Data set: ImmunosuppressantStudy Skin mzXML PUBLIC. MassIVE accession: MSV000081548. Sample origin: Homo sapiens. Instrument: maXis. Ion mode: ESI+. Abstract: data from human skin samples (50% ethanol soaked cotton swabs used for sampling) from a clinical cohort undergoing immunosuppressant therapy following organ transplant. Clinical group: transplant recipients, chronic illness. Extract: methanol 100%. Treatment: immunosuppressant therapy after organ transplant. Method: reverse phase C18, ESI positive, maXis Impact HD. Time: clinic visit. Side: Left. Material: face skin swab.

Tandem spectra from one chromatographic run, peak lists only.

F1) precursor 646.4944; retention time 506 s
87.0336 20
89.0592 18
94.0743 17
125.0931 17
133.0998 18
136.0871 18
139.0769 18
152.0677 17
189.1141 18
219.0683 19
223.0977 19
253.1403 18
283.2651 27
289.1388 19
295.1566 19
311.2903 24
317.1689 43
320.2629 19
345.2054 25
347.2175 68
348.2256 28
363.2130 21
379.2040 18
533.3892 21
643.4510 18
644.3748 26
644.4579 22
646.4913 100

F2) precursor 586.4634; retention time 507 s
96.0957 33
109.0727 31
111.0785 38
125.0943 27
149.0942 55
165.0885 30
167.1044 40
175.1115 27
183.1015 50
191.1164 36
195.1065 27
199.1124 27
221.1896 27
223.1316 37
227.1288 41
229.1057 43
253.2004 34
257.1507 41
275.1667 40
293.1743 66
307.1864 50
311.1862 29
331.1180 29
333.1670 100
334.1700 36
345.2005 36
411.3568 33
427.3493 30

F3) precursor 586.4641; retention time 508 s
85.0955 56
95.0852 61
97.0625 47
97.1014 47
100.0417 56
111.0826 47
129.0574 54
137.0564 65
138.0992 47
141.0913 74
149.0966 74
151.1132 94
167.1014 78
179.1017 49
185.1174 51
231.1378 53
245.1437 57
273.1261 60
289.2536 49
293.1743 100
313.1729 51
315.1496 51
317.1699 54
332.1477 60
341.3023 62
349.2681 53
383.3718 57
415.3135 51

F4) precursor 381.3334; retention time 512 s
101.0661 6
135.0388 6
139.0016 8
166.0690 7
181.0888 8
193.0832 7
195.1848 7
237.1087 5
307.1511 6
332.3400 6
381.3343 100

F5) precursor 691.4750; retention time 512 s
83.0868 7
91.0547 11
107.0872 8
123.1137 8
125.0980 10
151.0768 7
153.0563 8
167.0714 10
171.0996 10
189.1097 8
209.0774 8
227.1267 14
233.0764 8
283.2591 11
295.1836 11
311.2977 8
395.3648 8
396.3673 8
416.2343 10
435.2293 9
437.2118 10
469.3455 8
477.3516 10
503.3643 9
505.3540 8
688.4949 12
689.4594 62
691.4763 100

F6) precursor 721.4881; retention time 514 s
114.0661 9
133.0891 11
153.0903 11
185.1312 8
189.1045 12
204.1259 9
209.1181 22
211.0982 10
221.1416 8
224.1629 9
227.1298 10
233.1733 9
243.2177 9
261.1670 10
281.2547 8
283.2633 33
284.2680 20
311.2927 15
333.1675 15
334.1773 8
407.3337 8
437.2140 24
513.3718 8
534.3866 13
539.3102 8
718.5001 19
719.5057 66
721.4861 100

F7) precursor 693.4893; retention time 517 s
113.0961 6
133.0629 6
151.1187 7
181.0835 8
183.0977 7
189.1137 7
190.1158 7
211.0908 14
239.1191 6
251.1258 11
267.1134 6
283.2612 12
297.1578 8
303.1559 7
329.1783 7
333.2020 7
341.2280 6
362.2455 6
373.2979 6
387.2489 10
409.2178 31
435.2348 10
483.3705 6
505.3836 8
690.4856 18
691.4767 27
691.5833 7
693.4894 100

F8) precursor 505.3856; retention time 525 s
84.0538 4
90.9768 5
121.0458 5
123.0788 6
136.0777 5
157.0861 6
164.0785 5
181.0875 5
182.1141 5
184.8872 6
197.1138 6
223.0965 6
229.1711 6
294.1616 5
321.1454 5
388.2225 5
444.2968 5
446.2887 5
503.2827 5
503.3600 6
505.3866 100

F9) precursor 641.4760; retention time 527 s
153.0923 13
161.0940 13
167.1103 11
176.0781 10
183.1047 13
195.1023 15
197.0816 11
201.1636 16
211.0930 52
212.0942 22
227.1221 12
227.1979 13
255.1628 11
283.2615 13
284.2667 14
313.2787 14
333.1644 19
357.1674 11
359.1821 10
361.2021 20
385.1954 23
385.2588 11
387.2082 19
411.3532 13
451.3704 12
639.4615 48
639.6119 11
641.4713 100

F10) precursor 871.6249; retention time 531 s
115.0734 33
117.0902 63
121.1008 18
135.1000 20
155.1149 17
157.1187 19
175.1342 100
176.1347 30
177.1261 16
193.1444 22
205.1173 16
227.1289 25
233.1739 75
234.1763 20
283.2667 27
291.2159 28
333.2039 19
371.2396 21
372.2444 20
447.2871 22
545.3718 20
617.4246 19
656.4981 19
796.5525 16
853.5721 21
869.5671 25
869.6490 30
871.6155 31

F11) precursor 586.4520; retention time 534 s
107.0494 4
149.1305 3
159.1167 3
171.1130 4
233.1755 3
301.1407 15
304.1642 5
317.1701 9
318.1839 4
319.1876 5
329.2063 5
330.2079 4
333.2104 3
390.2550 3
397.3457 12
398.3504 8
411.3611 100
412.3648 29
413.3685 6

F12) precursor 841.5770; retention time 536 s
87.0438 78
117.0918 53
157.1205 42
175.1323 46
177.1282 32
179.1325 32
200.1200 45
203.1260 45
204.1316 40
207.0980 35
209.1227 37
215.1436 32
219.1355 60
224.7784 33
233.1752 52
258.1674 31
261.1725 31
283.2608 70
311.2940 40
325.1515 47
341.1933 42
349.2743 32
417.2422 48
573.3654 32
591.4133 33
765.4907 33
839.5648 53
841.5792 100

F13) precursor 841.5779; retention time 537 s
87.0428 78
117.0896 73
125.1017 25
175.1351 42
195.1056 30
203.1248 72
227.1267 42
229.1457 46
233.1707 56
241.1624 34
261.1727 26
284.2757 47
287.1976 25
305.1332 28
311.0896 26
319.1803 34
329.1553 26
362.1994 31
375.2078 37
399.2279 30
418.2528 32
493.4019 33
573.3611 39
585.4426 27
765.4971 32
838.5544 34
839.5688 53
841.5778 100

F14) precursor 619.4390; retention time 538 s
157.1011 23
173.1540 17
192.1488 17
193.1051 20
195.1017 26
197.0718 22
209.0785 34
213.1666 19
227.1931 19
249.1475 24
257.1956 17
259.1282 19
263.1608 74
329.1570 27
333.1615 23
335.1797 25
361.2357 70
363.2119 36
393.9628 22
475.9954 32
501.3785 17
503.3986 22
540.0083 83
540.2009 23
558.0203 19
616.5875 37
617.3433 18
617.4369 100

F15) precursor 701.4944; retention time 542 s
157.1184 7
249.1651 6
251.1224 7
265.0984 7
267.1240 6
283.2663 8
295.1488 6
309.2765 7
319.1878 6
347.1797 10
361.2387 8
391.2127 9
401.2259 8
402.2295 7
415.2065 10
417.2244 38
418.2298 17
419.2415 6
420.2469 6
445.2571 8
515.4180 7
543.3967 11
589.4404 9
643.4186 6
643.5562 6
699.4067 7
699.4808 30
701.4941 100

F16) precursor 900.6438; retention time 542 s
87.0427 32
117.0901 83
151.1136 40
175.1327 100
221.0737 32
233.1725 38
234.1756 37
261.1439 37
273.1914 30
279.1595 39
291.2172 32
292.2170 34
313.1964 44
389.2491 28
417.2600 48
429.2770 33
445.2744 29
447.2897 45
505.3274 28
599.4331 42
603.4753 29
661.4517 31
685.4830 35
795.5517 43
853.5914 33
896.6095 54
897.5954 37
900.6334 75

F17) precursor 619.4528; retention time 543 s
187.9895 7
195.1033 8
209.0767 20
211.0925 26
247.9389 8
289.1822 10
289.9616 8
299.2001 10
307.1580 8
311.2935 9
317.1717 11
361.2384 15
362.2367 9
363.2140 17
363.2540 8
364.2149 9
395.3624 12
411.3580 15
413.9621 7
433.3455 11
455.9925 14
540.0089 16
558.0123 12
573.4249 9
616.5787 12
617.4503 17
617.5814 13
619.4503 100

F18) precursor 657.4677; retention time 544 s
125.0597 4
149.0942 4
209.1147 3
319.1491 3
361.2324 6
373.2081 3
377.2271 4
401.2278 100
402.2314 25
403.2394 13
411.3604 9
412.3626 4
655.4400 6
657.4681 36

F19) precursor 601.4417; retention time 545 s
81.0714 3
157.0988 3
315.1555 5
317.1712 70
318.1756 15
319.1847 9
347.2209 3
411.3607 100
412.3631 36
413.3711 5
601.4420 16

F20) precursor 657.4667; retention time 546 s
107.0910 14
151.1117 10
165.0985 10
183.1002 10
191.1038 12
224.1355 10
231.1008 13
233.1093 12
235.0929 15
275.1597 15
293.1661 10
294.1779 12
299.1536 10
311.2897 15
331.2247 16
331.9436 10
345.1667 14
359.2243 14
361.1944 12
395.3706 10
400.2493 11
401.2296 100
402.2315 51
403.2411 21
404.2489 19
411.3635 30
655.4470 15
657.4623 56

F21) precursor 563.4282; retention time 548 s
63.9950 7
70.0202 6
97.0271 7
97.0663 6
99.0462 5
109.0996 6
140.0837 6
169.0282 6
190.9968 7
200.9514 7
202.0878 7
281.1685 7
282.2214 7
282.2773 9
283.2816 8
293.1479 6
305.2309 8
310.3100 14
341.1725 8
355.2774 10
403.1158 7
501.3388 6
515.3092 6
560.5197 12
561.2353 9
561.3201 16
561.4088 8
563.4280 100

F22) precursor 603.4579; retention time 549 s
97.0703 8
123.1141 8
127.1146 8
147.0145 9
151.1137 7
180.1147 8
181.0808 7
211.0879 10
217.0448 9
227.2036 13
234.0290 7
257.2470 8
290.2807 8
291.1553 11
311.2551 11
311.2986 9
317.1705 18
319.1875 100
320.1925 19
329.2387 8
345.2052 9
389.3007 8
421.2644 9
457.3729 8
601.3154 11
601.4395 21
601.5360 14
603.4547 67

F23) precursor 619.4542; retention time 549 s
111.1266 9
124.0860 10
133.0990 8
145.1024 15
147.1158 10
159.1149 13
211.0939 57
227.1842 10
256.2112 14
263.1602 10
270.2363 9
307.1826 20
318.1770 8
333.1996 12
361.2329 13
363.2144 11
395.3676 100
396.3723 18
397.3671 10
467.3131 8
540.0032 16
558.0187 13
573.3572 8
616.4241 8
616.5853 11
617.4402 16
617.4739 22
619.4528 40

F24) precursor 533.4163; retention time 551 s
104.0137 7
123.0814 9
147.0807 5
193.0802 10
213.9545 9
219.2121 8
225.0681 8
226.9602 8
234.0287 10
249.1506 8
263.1609 9
275.1798 8
281.2937 6
282.2829 8
307.1192 8
315.2233 8
365.0246 10
373.1770 5
436.2025 9
455.2811 8
531.3486 10
531.4229 16
531.4838 10
533.4153 100

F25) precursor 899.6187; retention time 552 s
87.0436 61
175.1325 30
177.1150 25
203.1280 83
233.1722 20
283.2620 100
284.2661 28
311.2944 60
312.2877 17
378.2154 18
378.2580 14
411.3600 14
417.2492 17
418.2659 18
473.2670 15
475.2884 17
533.3298 17
614.4049 14
641.4498 17
643.4528 15
649.4073 15
705.4406 14
707.4442 15
765.5000 33
895.6494 18
896.6315 21
897.6292 34
899.6247 91

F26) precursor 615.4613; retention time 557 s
111.0051 5
127.1104 10
183.1164 6
210.1188 5
219.0655 6
235.1297 5
267.1727 6
277.1465 5
279.1227 7
297.1686 6
301.1425 14
301.1849 6
302.1505 8
303.1546 13
305.1676 7
307.1853 13
313.2742 7
317.0964 6
317.1730 100
317.3068 6
318.1780 18
343.2487 7
347.1859 6
357.2040 5
455.3764 7
545.4224 6
581.4925 6
615.4539 24

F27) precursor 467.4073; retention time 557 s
91.0492 4
123.0437 4
123.0790 4
133.0861 4
155.1059 5
164.9344 4
169.0855 4
179.0991 4
193.0807 3
225.1077 4
235.0939 4
235.1341 3
237.1133 3
287.1790 3
295.1622 3
309.1616 2
320.2829 4
349.1705 4
411.1789 6
465.2363 3
465.3618 3
467.4078 100

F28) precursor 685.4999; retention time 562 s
135.1177 4
147.1185 3
158.9721 3
165.1261 5
225.0425 4
227.1258 4
283.2669 5
299.0608 3
311.2916 4
359.0313 4
361.0225 4
375.2106 5
399.2114 4
401.1104 5
401.2295 100
402.2354 29
403.2388 8
411.3650 3
427.2314 4
429.2655 4
431.2718 5
617.4817 4
682.5539 4
683.4860 6
683.4980 8
685.5007 51

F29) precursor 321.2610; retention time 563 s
80.0487 4
123.0920 4
124.0395 100
125.0423 17
238.1107 3
321.2569 5

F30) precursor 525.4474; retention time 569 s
137.0598 1
139.0345 1
151.1529 2
165.0533 1
209.0460 1
209.8900 1
217.1228 1
227.0596 1
247.0756 1
249.0944 1
255.1179 1
267.1261 1
268.2691 1
295.1579 1
325.0508 1
325.1568 1
378.1729 1
385.2847 1
393.2350 1
520.4143 1
522.5952 12
523.6028 6
525.4488 100
